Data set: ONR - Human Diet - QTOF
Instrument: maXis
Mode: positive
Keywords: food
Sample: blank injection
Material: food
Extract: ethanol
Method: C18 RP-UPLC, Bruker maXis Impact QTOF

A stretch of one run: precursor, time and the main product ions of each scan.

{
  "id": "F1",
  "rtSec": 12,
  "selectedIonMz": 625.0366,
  "mz": [477.9896,540.0066,558.0172,622.0289,623.0319],
  "intensity": [37,109,31,1000,176]
}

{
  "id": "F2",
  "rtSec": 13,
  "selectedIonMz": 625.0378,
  "mz": [477.9900,540.0066,558.0169,622.0289,623.0319],
  "intensity": [42,120,36,1000,182]
}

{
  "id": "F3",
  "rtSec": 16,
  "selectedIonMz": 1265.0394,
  "mz": [135.0044,644.0106,645.0143,646.0025],
  "intensity": [105,1000,135,49]
}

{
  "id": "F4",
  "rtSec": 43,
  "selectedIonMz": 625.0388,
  "mz": [477.9895,540.0060,558.0175,622.0285,623.0308],
  "intensity": [43,109,37,1000,172]
}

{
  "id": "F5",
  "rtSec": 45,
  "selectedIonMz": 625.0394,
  "mz": [477.9899,540.0056,558.0167,622.0290,623.0316],
  "intensity": [41,111,34,1000,180]
}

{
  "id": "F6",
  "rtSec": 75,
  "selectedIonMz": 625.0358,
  "mz": [477.9894,540.0057,558.0175,622.0286,623.0312],
  "intensity": [40,112,36,1000,177]
}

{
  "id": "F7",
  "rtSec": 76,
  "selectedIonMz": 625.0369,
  "mz": [477.9892,540.0063,558.0165,622.0287,623.0318],
  "intensity": [42,111,34,1000,175]
}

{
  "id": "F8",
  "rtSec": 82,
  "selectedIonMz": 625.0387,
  "mz": [477.9888,540.0062,558.0170,622.0287,623.0316],
  "intensity": [52,117,39,1000,177]
}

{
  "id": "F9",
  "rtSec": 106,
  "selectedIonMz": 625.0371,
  "mz": [477.9893,540.0064,558.0170,622.0288,623.0323],
  "intensity": [43,111,36,1000,178]
}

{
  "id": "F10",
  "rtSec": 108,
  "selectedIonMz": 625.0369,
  "mz": [477.9897,540.0065,558.0164,622.0284,623.0318],
  "intensity": [41,116,33,1000,176]
}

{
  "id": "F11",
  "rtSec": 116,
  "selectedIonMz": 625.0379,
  "mz": [477.9901,540.0062,558.0169,622.0289,623.0321],
  "intensity": [46,121,40,1000,172]
}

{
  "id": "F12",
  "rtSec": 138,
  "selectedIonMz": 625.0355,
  "mz": [477.9897,540.0068,558.0175,622.0288,623.0317],
  "intensity": [46,107,39,1000,179]
}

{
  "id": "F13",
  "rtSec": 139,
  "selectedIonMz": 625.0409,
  "mz": [477.9890,540.0062,558.0165,622.0288,623.0314],
  "intensity": [44,107,35,1000,173]
}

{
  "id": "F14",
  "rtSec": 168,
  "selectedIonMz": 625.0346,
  "mz": [477.9892,540.0064,558.0160,622.0287,623.0316],
  "intensity": [42,104,35,1000,168]
}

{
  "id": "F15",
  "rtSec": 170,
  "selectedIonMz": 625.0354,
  "mz": [477.9901,540.0064,558.0172,622.0287,623.0318],
  "intensity": [44,111,33,1000,174]
}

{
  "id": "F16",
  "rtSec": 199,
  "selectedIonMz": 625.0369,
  "mz": [477.9901,540.0062,558.0173,622.0289,623.0319],
  "intensity": [44,113,41,1000,168]
}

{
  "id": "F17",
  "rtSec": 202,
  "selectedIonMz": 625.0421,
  "mz": [477.9891,540.0060,558.0158,622.0284,623.0314],
  "intensity": [39,112,33,1000,173]
}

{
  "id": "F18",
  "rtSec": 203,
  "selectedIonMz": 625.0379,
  "mz": [477.9903,540.0062,558.0157,622.0286,623.0311],
  "intensity": [45,121,37,1000,174]
}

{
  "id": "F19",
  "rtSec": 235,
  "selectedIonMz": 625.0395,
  "mz": [477.9894,540.0063,558.0173,622.0287,623.0311],
  "intensity": [42,110,35,1000,174]
}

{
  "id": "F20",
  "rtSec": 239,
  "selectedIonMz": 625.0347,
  "mz": [477.9894,540.0063,558.0161,622.0284,623.0315],
  "intensity": [47,114,36,1000,180]
}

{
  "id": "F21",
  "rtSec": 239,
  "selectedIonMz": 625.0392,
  "mz": [477.9902,540.0064,558.0159,622.0287,623.0320],
  "intensity": [40,107,35,1000,177]
}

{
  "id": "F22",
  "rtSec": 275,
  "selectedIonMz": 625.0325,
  "mz": [477.9897,540.0058,558.0168,622.0291,623.0325],
  "intensity": [46,119,41,1000,177]
}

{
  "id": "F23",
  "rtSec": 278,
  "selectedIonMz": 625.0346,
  "mz": [477.9896,540.0071,558.0179,622.0286,623.0319],
  "intensity": [44,118,38,1000,175]
}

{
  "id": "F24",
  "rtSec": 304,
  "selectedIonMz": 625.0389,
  "mz": [477.9889,540.0060,558.0165,622.0286,623.0314],
  "intensity": [42,112,34,1000,174]
}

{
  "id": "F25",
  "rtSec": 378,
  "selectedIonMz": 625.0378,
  "mz": [477.9907,540.0063,558.0167,622.0290,623.0327],
  "intensity": [41,115,37,1000,177]
}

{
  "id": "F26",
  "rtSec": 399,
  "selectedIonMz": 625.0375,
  "mz": [477.9894,540.0072,558.0155,622.0288,623.0315],
  "intensity": [45,113,35,1000,173]
}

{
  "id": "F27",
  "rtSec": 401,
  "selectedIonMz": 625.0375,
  "mz": [477.9907,540.0065,558.0173,622.0286,623.0322],
  "intensity": [43,116,37,1000,173]
}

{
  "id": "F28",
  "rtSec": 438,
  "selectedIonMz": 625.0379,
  "mz": [477.9895,540.0067,558.0179,622.0291,623.0319],
  "intensity": [42,110,39,1000,172]
}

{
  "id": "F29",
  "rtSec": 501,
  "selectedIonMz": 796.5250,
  "mz": [146.9803,164.0072,184.0741,185.0790,597.4814,617.4554,619.4705,651.5389,652.5331,655.5167,656.5078,709.3961,743.4562,753.4813,754.4899,779.4251,792.4878,793.4983,794.5634,796.5215],
  "intensity": [148,78,1000,43,90,47,148,40,120,46,65,42,124,185,89,46,48,88,52,126]
}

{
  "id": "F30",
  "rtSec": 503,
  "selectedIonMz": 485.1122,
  "mz": [227.0382,485.1142],
  "intensity": [49,1000]
}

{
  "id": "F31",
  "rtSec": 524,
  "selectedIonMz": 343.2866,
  "mz": [86.0952,98.9822,125.0018,166.0643,184.0740,256.2642,264.2685,265.2765],
  "intensity": [70,59,145,44,1000,47,530,110]
}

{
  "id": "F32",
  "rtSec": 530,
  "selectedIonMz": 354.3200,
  "mz": [86.0969,113.0784,124.9997,166.0623,184.0735,185.0763,256.2631,264.2681,265.2708],
  "intensity": [67,31,188,43,1000,42,36,620,141]
}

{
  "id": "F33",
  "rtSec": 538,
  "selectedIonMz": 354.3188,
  "mz": [82.0656,86.0970,101.0412,125.0000,166.0638,184.0737,185.0790,256.2635,264.2689,265.2717],
  "intensity": [38,55,39,167,38,1000,62,62,628,104]
}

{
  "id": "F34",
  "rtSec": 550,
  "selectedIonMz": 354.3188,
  "mz": [75.0275,86.0967,96.0885,99.0627,104.1080,109.1020,113.0775,124.9998,184.0740,185.0780,256.2603,264.2692,265.2767],
  "intensity": [48,67,43,70,55,43,87,330,1000,55,67,825,159]
}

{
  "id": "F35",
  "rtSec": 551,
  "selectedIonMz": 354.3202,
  "mz": [99.0624,101.0430,113.0767,117.0744,125.0014,184.0741,185.0763,256.2637,264.2695,265.2735],
  "intensity": [43,40,88,53,302,1000,45,73,785,97]
}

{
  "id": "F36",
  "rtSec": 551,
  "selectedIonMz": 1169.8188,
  "mz": [86.0981,146.9813,184.0740,185.0785,573.4902,595.4708,596.4816,621.4865,719.4659,720.4638,721.4666,725.5716,745.4795,746.4705,756.5556,778.5360,779.5383,780.5435,782.5715,804.5504,805.5494,806.5576],
  "intensity": [78,180,797,59,72,124,86,131,284,177,63,56,191,64,105,1000,655,137,171,492,339,76]
}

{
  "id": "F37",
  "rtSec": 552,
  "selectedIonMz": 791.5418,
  "mz": [86.0971,146.9819,184.0739,185.0759,595.4692,621.4861,622.4923,649.5169,650.5244,651.5330,652.5380,719.4568,745.4769,778.5365,779.5364],
  "intensity": [32,120,1000,36,57,59,31,66,41,159,57,57,61,71,34]
}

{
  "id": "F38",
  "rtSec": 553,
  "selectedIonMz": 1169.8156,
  "mz": [86.0961,146.9820,184.0737,595.4709,596.4708,599.5022,621.4832,622.4888,719.4671,720.4606,745.4758,746.4821,756.5563,757.5585,778.5343,779.5410,780.5479,782.5738,783.5756,804.5509,805.5547,806.5589],
  "intensity": [71,175,613,214,87,54,115,49,389,149,163,96,133,80,1000,442,97,119,64,562,247,99]
}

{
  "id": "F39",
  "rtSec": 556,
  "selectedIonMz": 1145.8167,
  "mz": [146.9810,184.0737,185.0750,573.4913,574.4941,595.4722,596.4822,666.4820,719.4634,720.4680,721.4723,725.5528,726.5580,745.4787,756.5525,757.5536,758.5546,778.5358,779.5403,780.5391,804.5527,805.5466],
  "intensity": [102,1000,58,238,81,132,47,56,146,63,31,51,31,35,302,133,39,635,187,62,154,53]
}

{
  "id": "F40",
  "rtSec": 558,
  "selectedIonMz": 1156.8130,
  "mz": [86.0966,146.9813,184.0737,573.4861,595.4648,596.4763,621.4907,719.4634,720.4692,725.5555,745.4778,746.4828,756.5530,757.5530,778.5367,779.5377,780.5409,781.5513,782.5723,783.5707,804.5512,805.5514],
  "intensity": [41,204,942,64,214,71,41,316,147,45,55,36,272,122,1000,413,114,34,156,54,225,87]
}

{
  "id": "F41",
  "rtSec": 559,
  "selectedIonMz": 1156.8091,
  "mz": [86.0971,146.9814,184.0740,185.0771,573.4886,595.4703,596.4677,621.4894,719.4654,720.4642,721.4684,745.4802,756.5518,757.5575,778.5364,779.5412,780.5433,782.5729,783.5703,804.5518,805.5523,806.5529],
  "intensity": [52,134,1000,56,39,198,50,54,258,124,35,73,226,99,870,369,96,113,65,241,104,36]
}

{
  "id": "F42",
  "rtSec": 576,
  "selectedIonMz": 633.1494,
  "mz": [73.0480,149.0452,223.0662,224.0653,225.0466,227.0480,267.0033,269.0020,283.0503,285.0080,287.0127,299.0619,300.0660,301.0633,343.0211,355.0680,356.0714,357.0688,358.0666,361.0218,373.1010,633.1500],
  "intensity": [34,18,51,24,26,26,28,27,23,50,20,39,24,19,18,41,40,108,48,17,21,1000]
}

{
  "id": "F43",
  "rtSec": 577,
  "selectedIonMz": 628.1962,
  "mz": [73.0466,207.0338,223.0648,224.0640,225.0412,266.9982,281.0526,282.0523,285.0084,286.0124,299.0634,300.0594,341.0195,355.0711,356.0710,357.0685,359.0295,371.1046,372.1007,373.0966,429.0876,625.0394],
  "intensity": [78,91,633,91,131,141,277,79,287,106,370,112,199,1000,343,203,188,150,68,126,138,67]
}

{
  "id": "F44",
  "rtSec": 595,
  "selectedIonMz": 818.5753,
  "mz": [86.0974,146.9827,184.0733,185.0772,635.5020,636.5042,647.4969,756.5002,759.4946,760.5008,815.5739,816.5805,818.5696],
  "intensity": [55,154,1000,49,92,54,35,55,74,50,49,43,125]
}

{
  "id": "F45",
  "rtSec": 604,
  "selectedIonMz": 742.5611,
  "mz": [184.0735,185.0774,306.2782,601.5184,602.5209,742.5712],
  "intensity": [1000,50,30,235,121,39]
}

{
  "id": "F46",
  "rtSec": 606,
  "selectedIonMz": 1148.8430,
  "mz": [146.9815,184.0738,185.0769,597.4885,598.4867,721.4777,722.4827,754.5372,758.5692,759.5733,760.5746,780.5516,781.5541,782.5581],
  "intensity": [90,1000,56,89,40,156,70,31,346,159,40,572,261,65]
}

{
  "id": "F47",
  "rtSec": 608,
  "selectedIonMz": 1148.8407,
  "mz": [146.9820,184.0739,185.0775,597.4857,598.4882,721.4757,722.4800,758.5705,759.5732,760.5786,780.5520,781.5556,782.5577],
  "intensity": [85,1000,57,110,38,146,69,398,188,35,560,242,56]
}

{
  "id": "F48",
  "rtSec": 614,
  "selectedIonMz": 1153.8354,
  "mz": [146.9819,184.0739,185.0762,597.4911,598.4921,721.4775,722.4765,723.4830,758.5688,759.5720,760.5768,780.5507,781.5533,782.5566],
  "intensity": [75,1000,84,87,53,129,56,31,302,185,71,575,254,79]
}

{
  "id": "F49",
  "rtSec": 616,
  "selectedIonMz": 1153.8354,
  "mz": [146.9821,184.0737,185.0781,597.4857,598.4929,721.4793,722.4791,723.4854,758.5700,759.5710,760.5767,780.5507,781.5530,782.5579],
  "intensity": [72,1000,81,100,47,164,80,42,324,190,63,601,311,122]
}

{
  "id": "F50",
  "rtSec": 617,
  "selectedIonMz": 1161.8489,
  "mz": [86.0964,146.9823,184.0739,185.0758,575.5073,597.4892,598.4900,721.4805,722.4827,723.4792,747.4967,758.5701,759.5728,760.5830,780.5532,781.5540,782.5543,784.5771,785.5902,804.5513,806.5687,807.5707],
  "intensity": [34,118,1000,93,51,145,60,261,120,31,37,307,120,47,901,452,137,85,43,47,109,45]
}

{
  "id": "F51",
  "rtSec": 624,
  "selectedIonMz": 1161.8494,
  "mz": [86.0973,146.9820,184.0734,185.0775,597.4853,598.4901,623.5047,721.4780,722.4775,758.5685,759.5724,760.5724,780.5500,781.5553,782.5658,784.5862,785.5861,788.5553,806.5657,807.5720],
  "intensity": [34,107,1000,47,135,38,45,172,80,226,105,32,576,274,65,103,36,39,164,83]
}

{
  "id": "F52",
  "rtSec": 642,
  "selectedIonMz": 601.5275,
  "mz": [95.0857,109.1022,121.1040,557.5037,599.2864,599.5012,601.5278],
  "intensity": [30,27,29,52,26,47,1000]
}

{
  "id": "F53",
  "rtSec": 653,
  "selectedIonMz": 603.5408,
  "mz": [109.0995,264.2695,310.3129,601.4276,601.5273,603.5340],
  "intensity": [66,83,38,36,1000,292]
}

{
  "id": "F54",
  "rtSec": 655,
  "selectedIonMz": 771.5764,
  "mz": [184.0735,185.0768,186.0784,195.0032,341.3058,627.5329,628.5374,629.5493,630.5558,731.5056,768.5797],
  "intensity": [1000,193,69,117,85,165,83,118,57,36,82]
}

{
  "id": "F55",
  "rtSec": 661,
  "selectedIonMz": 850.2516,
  "mz": [149.0449,223.0644,225.0436,266.9995,281.0512,285.0118,297.0838,299.0636,300.0636,341.0188,355.0699,356.0711,357.0681,359.0277,360.0285,371.1018,372.1027,373.0952,429.0907,430.0877,445.1200,447.1153],
  "intensity": [69,242,78,75,145,111,82,230,88,203,1000,326,251,288,77,388,117,77,172,78,105,56]
}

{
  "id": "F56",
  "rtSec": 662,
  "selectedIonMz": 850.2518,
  "mz": [184.0732,223.0654,224.0638,225.0433,266.9982,281.0528,285.0128,287.0038,299.0613,300.0628,341.0181,355.0705,356.0683,357.0702,359.0326,360.0299,371.1005,372.1028,429.0899,430.0896,431.0882,445.1136],
  "intensity": [119,196,72,67,63,217,121,72,312,74,214,1000,319,112,187,66,280,132,258,81,77,120]
}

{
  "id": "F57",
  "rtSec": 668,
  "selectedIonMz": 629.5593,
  "mz": [237.1089,514.2584,570.3177,585.5356,626.3110,627.2722,627.5412,629.5601],
  "intensity": [50,61,50,93,58,70,105,1000]
}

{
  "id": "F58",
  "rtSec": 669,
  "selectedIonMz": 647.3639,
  "mz": [177.0887,647.3642],
  "intensity": [45,1000]
}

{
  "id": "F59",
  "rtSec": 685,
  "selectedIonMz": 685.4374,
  "mz": [123.0439,181.0840,265.2520,667.6482,683.4372,685.4390],
  "intensity": [56,53,54,67,73,1000]
}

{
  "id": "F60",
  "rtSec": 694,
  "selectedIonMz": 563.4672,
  "mz": [115.9635,153.0542,181.0513,191.1086,209.1176,210.1210,217.0727,221.1178,237.1127,238.1188,282.2831,283.2832,295.1532,310.3088,311.3221,560.5204,561.3957,561.5239],
  "intensity": [70,77,94,144,1000,106,52,76,795,135,78,77,59,140,72,237,213,63]
}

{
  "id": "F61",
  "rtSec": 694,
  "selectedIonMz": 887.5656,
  "mz": [531.2400,532.2399,549.2481,559.2418,590.2595,591.2603,592.2636,593.2640,608.2627,609.2728,610.2793,611.2686,869.5549,870.5572,887.5687],
  "intensity": [103,55,90,101,37,1000,448,94,198,536,106,51,89,70,259]
}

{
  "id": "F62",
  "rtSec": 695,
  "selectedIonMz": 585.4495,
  "mz": [115.9653,117.9599,123.0402,237.1085,281.1255,529.3775,558.0282,583.2919,585.4490],
  "intensity": [90,56,49,89,54,51,74,70,1000]
}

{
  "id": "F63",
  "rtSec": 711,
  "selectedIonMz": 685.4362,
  "mz": [685.4357],
  "intensity": [1000]
}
